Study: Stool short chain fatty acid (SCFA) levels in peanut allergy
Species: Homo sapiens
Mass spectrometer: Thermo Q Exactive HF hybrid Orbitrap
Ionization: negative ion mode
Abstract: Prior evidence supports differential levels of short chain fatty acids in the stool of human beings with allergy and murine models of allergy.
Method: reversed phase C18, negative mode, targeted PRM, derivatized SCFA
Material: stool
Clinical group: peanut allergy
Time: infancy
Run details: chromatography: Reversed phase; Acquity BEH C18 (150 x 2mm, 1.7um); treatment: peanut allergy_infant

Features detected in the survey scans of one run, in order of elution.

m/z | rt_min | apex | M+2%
201.906 | 9.20 | 1.5e4 | -
325.148 | 9.20 | 5.7e3 | -
193.926 | 9.20 | 5.5e3 | -
188.933 | 9.20 | 5.4e3 | -
381.027 | 9.21 | 2.4e4 | -
336.990 | 9.21 | 2.0e4 | -
334.003 | 9.21 | 1.8e4 | -
379.120 | 9.21 | 1.1e4 | -
366.167 | 9.21 | 9.6e3 | -
309.857 | 9.21 | 8.9e3 | -
390.875 | 9.21 | 8.6e3 | -
407.188 | 9.21 | 6.6e3 | -
255.124 | 9.21 | 6.1e3 | -
180.923 | 9.21 | 5.7e3 | -
210.983 | 9.21 | 5.2e3 | -
361.873 | 9.21 | 1.9e4 | -
354.040 | 9.21 | 1.7e4 | -
326.136 | 9.21 | 1.4e4 | -
340.025 | 9.21 | 1.1e4 | -
343.024 | 9.21 | 1.0e4 | -
316.030 | 9.21 | 1.0e4 | -
360.969 | 9.21 | 9.7e3 | -
222.886 | 9.21 | 8.1e3 | -
464.879 | 9.21 | 7.3e3 | -
345.902 | 9.21 | 7.0e3 | -
255.160 | 9.21 | 6.5e3 | -
151.039 | 9.22 | 2.1e4 | -
336.001 | 9.22 | 1.7e4 | -
230.900 | 9.22 | 1.4e4 | -
199.899 | 9.22 | 1.3e4 | -
370.998 | 9.22 | 1.3e4 | -
322.887 | 9.22 | 1.3e4 | -
220.109 | 9.22 | 9.8e3 | -
328.001 | 9.22 | 7.9e3 | -
362.966 | 9.22 | 7.9e3 | -
438.874 | 9.22 | 7.7e3 | -
408.224 | 9.22 | 7.3e3 | -
153.932 | 9.22 | 7.1e3 | -
387.115 | 9.22 | 6.0e3 | -
237.924 | 9.22 | 5.7e3 | -
334.081 | 9.22 | 2.9e4 | -
368.890 | 9.22 | 2.7e4 | -
355.122 | 9.22 | 2.5e4 | -
338.030 | 9.22 | 2.4e4 | -
275.075 | 9.22 | 2.1e4 | -
246.936 | 9.22 | 1.4e4 | -
334.072 | 9.22 | 1.2e4 | -
174.998 | 9.22 | 1.1e4 | -
189.921 | 9.22 | 1.1e4 | -
314.874 | 9.22 | 1.1e4 | -
274.960 | 9.22 | 8.2e3 | -
277.184 | 9.22 | 6.9e3 | -
433.128 | 9.22 | 6.9e3 | -
394.175 | 9.22 | 6.9e3 | -
369.157 | 9.22 | 6.5e3 | -
282.954 | 9.22 | 5.3e3 | -
261.851 | 9.23 | 2.0e4 | -
152.034 | 9.23 | 1.1e4 | -
230.766 | 9.23 | 9.3e3 | -
309.870 | 9.23 | 6.6e3 | -
292.987 | 9.23 | 5.8e3 | -
228.903 | 9.23 | 1.7e4 | -
372.157 | 9.23 | 1.6e4 | -
454.210 | 9.23 | 1.2e4 | -
325.907 | 9.23 | 1.1e4 | -
165.055 | 9.23 | 6.7e3 | -
340.204 | 9.24 | 1.4e4 | -
162.019 | 9.25 | 1.3e4 | -
246.886 | 9.26 | 2.9e4 | -
415.074 | 9.26 | 2.3e4 | -
224.999 | 9.26 | 1.7e4 | -
359.141 | 9.27 | 3.2e4 | -
448.042 | 9.27 | 2.6e4 | -
361.208 | 9.27 | 2.1e4 | -
333.177 | 9.27 | 2.0e4 | -
284.132 | 9.28 | 3.0e4 | -
420.068 | 9.28 | 2.9e4 | -
337.057 | 9.28 | 2.9e4 | -
321.177 | 9.28 | 2.7e4 | -
456.076 | 9.28 | 2.3e4 | -
372.023 | 9.28 | 2.3e4 | -
308.916 | 9.29 | 2.8e4 | -
327.085 | 9.29 | 2.7e4 | -
362.941 | 9.29 | 2.5e4 | -
283.050 | 9.29 | 2.3e4 | -
208.933 | 9.29 | 2.3e4 | -
242.412 | 9.29 | 2.2e4 | -
358.148 | 9.29 | 1.9e4 | -
325.087 | 9.30 | 3.0e4 | -
440.889 | 9.30 | 2.7e4 | -
317.951 | 9.30 | 1.8e4 | -
289.154 | 9.30 | 2.7e4 | -
150.982 | 9.30 | 1.8e4 | -
436.877 | 9.31 | 1.7e4 | -
215.129 | 9.31 | 2.3e4 | -
483.276 | 9.32 | 3.0e4 | -
237.930 | 9.32 | 2.5e4 | -
325.112 | 9.32 | 2.4e4 | -
331.933 | 9.32 | 2.2e4 | -
252.997 | 9.32 | 1.8e4 | -
175.968 | 9.32 | 1.4e4 | -
400.910 | 9.33 | 1.5e4 | -
159.981 | 9.33 | 9.0e3 | -
322.905 | 9.33 | 7.9e3 | -
309.857 | 9.33 | 7.6e3 | -
442.894 | 9.33 | 2.0e4 | -
273.078 | 9.33 | 1.2e4 | -
151.039 | 9.33 | 1.1e4 | -
273.919 | 9.33 | 1.0e4 | -
390.902 | 9.33 | 9.6e3 | -
267.848 | 9.33 | 9.6e3 | -
325.862 | 9.33 | 9.5e3 | -
227.541 | 9.34 | 1.0e4 | -
366.167 | 9.34 | 8.8e3 | -
324.882 | 9.34 | 7.7e3 | -
220.109 | 9.34 | 1.3e4 | -
370.998 | 9.34 | 1.2e4 | -
294.985 | 9.34 | 8.9e3 | -
275.906 | 9.34 | 8.5e3 | -
353.143 | 9.34 | 8.0e3 | -
320.904 | 9.34 | 7.2e3 | -
381.027 | 9.35 | 3.2e4 | -
334.081 | 9.35 | 2.8e4 | -
354.040 | 9.35 | 2.8e4 | -
334.003 | 9.35 | 2.7e4 | -
360.969 | 9.35 | 1.6e4 | -
226.918 | 9.35 | 1.3e4 | -
334.072 | 9.35 | 1.2e4 | -
230.766 | 9.35 | 9.9e3 | -
316.030 | 9.35 | 9.4e3 | -
288.954 | 9.35 | 9.1e3 | -
318.028 | 9.35 | 9.0e3 | -
208.061 | 9.35 | 8.9e3 | -
254.906 | 9.35 | 7.3e3 | -
287.906 | 9.35 | 7.0e3 | -
363.870 | 9.35 | 7.0e3 | -
282.954 | 9.35 | 6.6e3 | -
181.931 | 9.35 | 5.9e3 | -
338.030 | 9.35 | 2.6e4 | -
336.001 | 9.35 | 2.1e4 | -
176.817 | 9.35 | 1.8e4 | -
433.871 | 9.35 | 1.5e4 | -
326.136 | 9.35 | 1.5e4 | -
296.890 | 9.35 | 1.4e4 | -
224.921 | 9.35 | 1.4e4 | -
174.914 | 9.35 | 1.4e4 | -
255.922 | 9.35 | 1.2e4 | -
162.019 | 9.35 | 1.1e4 | -
343.024 | 9.35 | 1.1e4 | -
307.891 | 9.35 | 1.0e4 | -
298.888 | 9.35 | 1.0e4 | -
391.897 | 9.35 | 9.9e3 | -
234.762 | 9.35 | 9.5e3 | -
257.103 | 9.35 | 9.5e3 | -
394.892 | 9.35 | 8.0e3 | -
372.995 | 9.35 | 7.5e3 | -
323.169 | 9.35 | 6.9e3 | -
305.918 | 9.35 | 6.7e3 | -
312.121 | 9.35 | 5.5e3 | -
182.899 | 9.36 | 1.3e4 | -
328.001 | 9.36 | 1.1e4 | -
300.097 | 9.36 | 9.7e3 | -
162.893 | 9.36 | 8.7e3 | -
362.966 | 9.36 | 8.6e3 | -
324.943 | 9.36 | 8.5e3 | -
406.017 | 9.36 | 7.8e3 | -
361.130 | 9.36 | 7.8e3 | -
284.925 | 9.36 | 6.8e3 | -
323.901 | 9.36 | 6.7e3 | -
180.923 | 9.36 | 5.9e3 | -
315.124 | 9.36 | 2.8e4 | -
163.897 | 9.36 | 2.2e4 | -
336.990 | 9.36 | 2.0e4 | -
247.924 | 9.36 | 1.6e4 | -
238.104 | 9.36 | 1.6e4 | -
370.887 | 9.36 | 1.1e4 | -
361.203 | 9.36 | 1.0e4 | -
282.937 | 9.36 | 8.5e3 | -
248.909 | 9.36 | 7.9e3 | -
437.849 | 9.36 | 6.1e3 | -
320.871 | 9.36 | 5.5e3 | -
343.122 | 9.37 | 2.4e4 | -
154.927 | 9.37 | 2.3e4 | -
220.913 | 9.37 | 1.4e4 | -
196.943 | 9.37 | 1.1e4 | -
241.882 | 9.37 | 1.1e4 | -
265.031 | 9.37 | 8.6e3 | -
407.188 | 9.37 | 8.2e3 | -
233.947 | 9.37 | 7.7e3 | -
383.112 | 9.37 | 7.7e3 | -
369.906 | 9.37 | 7.6e3 | -
198.079 | 9.37 | 7.3e3 | -
290.874 | 9.37 | 7.2e3 | -
322.893 | 9.37 | 6.8e3 | -
292.871 | 9.37 | 5.6e3 | -
273.171 | 9.37 | 1.3e4 | -
399.920 | 9.37 | 1.1e4 | -
438.874 | 9.37 | 1.0e4 | -
309.880 | 9.37 | 9.6e3 | -
160.915 | 9.37 | 8.9e3 | -
403.879 | 9.37 | 7.5e3 | -
468.897 | 9.37 | 7.4e3 | -
488.829 | 9.37 | 6.6e3 | -
227.129 | 9.37 | 6.6e3 | -
385.133 | 9.37 | 5.7e3 | -
246.936 | 9.37 | 1.3e4 | -
242.875 | 9.37 | 8.4e3 | -
294.885 | 9.37 | 7.7e3 | -
222.886 | 9.37 | 7.7e3 | -
325.907 | 9.37 | 7.2e3 | -
215.092 | 9.37 | 5.2e3 | -
187.941 | 9.38 | 8.2e3 | -
427.859 | 9.38 | 8.2e3 | -
243.124 | 9.38 | 6.2e3 | -
268.869 | 9.38 | 5.9e3 | -
261.851 | 9.39 | 1.9e4 | -
265.890 | 9.39 | 1.3e4 | -
277.877 | 9.39 | 1.1e4 | -
339.127 | 9.39 | 9.5e3 | -
327.974 | 9.39 | 9.0e3 | -
267.909 | 9.39 | 7.8e3 | -
294.110 | 9.39 | 6.6e3 | -
266.910 | 9.39 | 6.4e3 | -
411.894 | 9.39 | 6.3e3 | -
444.892 | 9.39 | 6.0e3 | -
166.926 | 9.39 | 5.5e3 | -
201.932 | 9.39 | 5.3e3 | -
218.934 | 9.39 | 5.2e3 | -
207.836 | 9.39 | 3.0e4 | -
266.924 | 9.39 | 1.9e4 | -
322.887 | 9.39 | 1.2e4 | -
343.867 | 9.39 | 1.2e4 | -
271.155 | 9.39 | 1.0e4 | -
325.901 | 9.39 | 1.0e4 | -
279.955 | 9.39 | 8.5e3 | -
339.909 | 9.39 | 8.4e3 | -
180.899 | 9.39 | 7.5e3 | -
369.175 | 9.39 | 6.1e3 | -
311.834 | 9.39 | 5.3e3 | -
215.930 | 9.40 | 1.8e4 | -
217.928 | 9.40 | 1.7e4 | -
330.899 | 9.40 | 1.3e4 | -
253.955 | 9.40 | 1.2e4 | -
245.230 | 9.40 | 1.0e4 | -
174.998 | 9.40 | 9.9e3 | -
255.822 | 9.40 | 8.5e3 | -
402.187 | 9.40 | 7.6e3 | -
387.115 | 9.40 | 5.7e3 | -
356.924 | 9.40 | 5.2e3 | -
327.128 | 9.41 | 2.1e4 | -
265.851 | 9.41 | 1.3e4 | -
283.913 | 9.41 | 1.1e4 | -
170.833 | 9.41 | 7.4e3 | -
187.873 | 9.41 | 6.5e3 | -
154.014 | 9.41 | 6.1e3 | -
321.157 | 9.41 | 1.6e4 | -
209.833 | 9.41 | 1.1e4 | -
155.873 | 9.41 | 1.0e4 | -
371.190 | 9.41 | 6.1e3 | -
385.939 | 9.41 | 5.7e3 | -
217.865 | 9.42 | 1.9e4 | -
235.861 | 9.42 | 9.2e3 | -
383.143 | 9.42 | 5.1e3 | -
205.839 | 9.42 | 2.7e4 | -
425.162 | 9.42 | 2.1e4 | -
216.853 | 9.42 | 5.5e3 | -
265.911 | 9.43 | 1.6e4 | -
293.885 | 9.43 | 1.2e4 | -
257.819 | 9.43 | 8.5e3 | -
207.976 | 9.43 | 7.5e3 | -
313.129 | 9.43 | 5.1e3 | -
190.904 | 9.43 | 5.1e3 | -
332.077 | 9.43 | 1.9e4 | -
428.979 | 9.43 | 1.2e4 | -
329.839 | 9.43 | 9.4e3 | -
476.003 | 9.43 | 8.5e3 | -
467.055 | 9.43 | 8.4e3 | -
464.955 | 9.43 | 7.9e3 | -
245.229 | 9.43 | 7.0e3 | -
254.906 | 9.43 | 6.2e3 | -
243.956 | 9.43 | 5.6e3 | -
426.963 | 9.43 | 5.4e3 | -
239.129 | 9.43 | 5.2e3 | -
445.073 | 9.43 | 2.6e4 | -
435.044 | 9.43 | 9.8e3 | -
430.976 | 9.43 | 6.5e3 | -
427.971 | 9.43 | 5.9e3 | -
365.889 | 9.43 | 5.7e3 | -
447.109 | 9.43 | 5.3e3 | -
215.868 | 9.44 | 2.8e4 | -
167.836 | 9.44 | 1.7e4 | -
312.136 | 9.44 | 1.4e4 | -
466.953 | 9.44 | 9.0e3 | -
379.120 | 9.44 | 8.8e3 | -
292.909 | 9.44 | 7.9e3 | -
477.011 | 9.44 | 6.7e3 | -
428.961 | 9.44 | 7.2e3 | -
285.171 | 9.44 | 5.9e3 | -
367.907 | 9.44 | 5.2e3 | -
215.010 | 9.45 | 2.9e4 | -
261.892 | 9.45 | 8.3e3 | -
166.926 | 9.45 | 7.4e3 | -
165.894 | 9.45 | 6.6e3 | -
344.162 | 9.45 | 6.4e3 | -
193.926 | 9.45 | 6.3e3 | -
160.935 | 9.45 | 1.3e4 | -
169.833 | 9.45 | 1.3e4 | -
193.932 | 9.45 | 7.9e3 | -
234.158 | 9.45 | 5.9e3 | -
431.133 | 9.46 | 1.4e4 | -
166.014 | 9.46 | 6.5e3 | -
180.929 | 9.46 | 6.3e3 | -
353.143 | 9.46 | 5.9e3 | -
235.862 | 9.46 | 9.1e3 | -
383.208 | 9.47 | 1.3e4 | -
262.912 | 9.48 | 3.2e4 | -
349.938 | 9.48 | 2.4e4 | -
397.206 | 9.48 | 1.1e4 | -
429.860 | 9.48 | 1.0e4 | -
241.144 | 9.48 | 9.4e3 | -
337.202 | 9.48 | 8.7e3 | -
324.176 | 9.48 | 8.1e3 | -
361.873 | 9.48 | 1.9e4 | -
197.923 | 9.48 | 1.6e4 | -
420.842 | 9.48 | 1.4e4 | -
485.060 | 9.48 | 1.3e4 | -
345.171 | 9.48 | 8.6e3 | -
181.016 | 9.48 | 7.2e3 | -
301.918 | 9.49 | 1.2e4 | -
368.087 | 9.49 | 8.2e3 | -
415.138 | 9.49 | 6.1e3 | -
369.138 | 9.49 | 5.8e3 | -
488.829 | 9.49 | 5.4e3 | -
461.160 | 9.49 | 8.3e3 | -
150.946 | 9.49 | 6.9e3 | -
355.122 | 9.50 | 2.3e4 | -
439.141 | 9.50 | 1.0e4 | -
189.921 | 9.50 | 9.7e3 | -
355.112 | 9.50 | 7.9e3 | -
463.896 | 9.50 | 7.7e3 | -
310.862 | 9.50 | 5.4e3 | -
339.019 | 9.50 | 2.1e4 | -
201.906 | 9.50 | 1.6e4 | -
187.934 | 9.50 | 8.2e3 | -
388.892 | 9.50 | 7.7e3 | -
341.143 | 9.51 | 2.2e4 | -
173.118 | 9.51 | 1.6e4 | -
154.898 | 9.51 | 1.1e4 | -
214.107 | 9.51 | 7.4e3 | -
178.815 | 9.52 | 1.8e4 | -
300.932 | 9.52 | 1.5e4 | -
425.162 | 9.52 | 2.7e4 | -
304.123 | 9.52 | 2.5e4 | -
365.985 | 9.52 | 2.5e4 | -
413.122 | 9.52 | 1.8e4 | -
200.933 | 9.53 | 1.4e4 | -
174.914 | 9.53 | 1.3e4 | -
226.927 | 9.54 | 3.0e4 | -
277.014 | 9.54 | 2.6e4 | -
339.048 | 9.54 | 2.5e4 | -
176.951 | 9.54 | 2.4e4 | -
152.046 | 9.54 | 3.1e4 | -
196.117 | 9.54 | 2.8e4 | -
382.051 | 9.54 | 2.6e4 | -
347.050 | 9.54 | 2.6e4 | -
254.917 | 9.54 | 2.4e4 | -
326.904 | 9.54 | 2.2e4 | -
371.202 | 9.54 | 2.2e4 | -
333.016 | 9.54 | 2.0e4 | -
327.139 | 9.55 | 3.0e4 | -
319.049 | 9.55 | 2.9e4 | -
225.143 | 9.55 | 2.0e4 | -
174.997 | 9.55 | 2.0e4 | -
414.030 | 9.56 | 2.9e4 | -
355.171 | 9.56 | 2.5e4 | -
321.047 | 9.56 | 2.5e4 | -
401.926 | 9.56 | 2.4e4 | -
450.038 | 9.56 | 2.2e4 | -
449.014 | 9.57 | 2.9e4 | -
297.901 | 9.58 | 2.6e4 | -
174.914 | 9.58 | 1.4e4 | -
332.995 | 9.59 | 2.7e4 | -
329.234 | 9.59 | 2.7e4 | -
334.993 | 9.59 | 2.0e4 | -
173.118 | 9.59 | 1.7e4 | -
353.201 | 9.59 | 1.2e4 | -
242.176 | 9.59 | 1.1e4 | -
277.131 | 9.59 | 1.1e4 | -
398.887 | 9.60 | 1.0e4 | -
235.991 | 9.60 | 9.5e3 | -
172.982 | 9.60 | 6.8e3 | -
275.906 | 9.60 | 6.5e3 | -
355.122 | 9.61 | 2.5e4 | -
266.131 | 9.61 | 2.1e4 | -
379.120 | 9.61 | 1.6e4 | -
232.764 | 9.61 | 1.1e4 | -
222.915 | 9.61 | 1.0e4 | -
308.157 | 9.61 | 1.0e4 | -
159.102 | 9.61 | 8.9e3 | -
257.140 | 9.61 | 8.9e3 | -
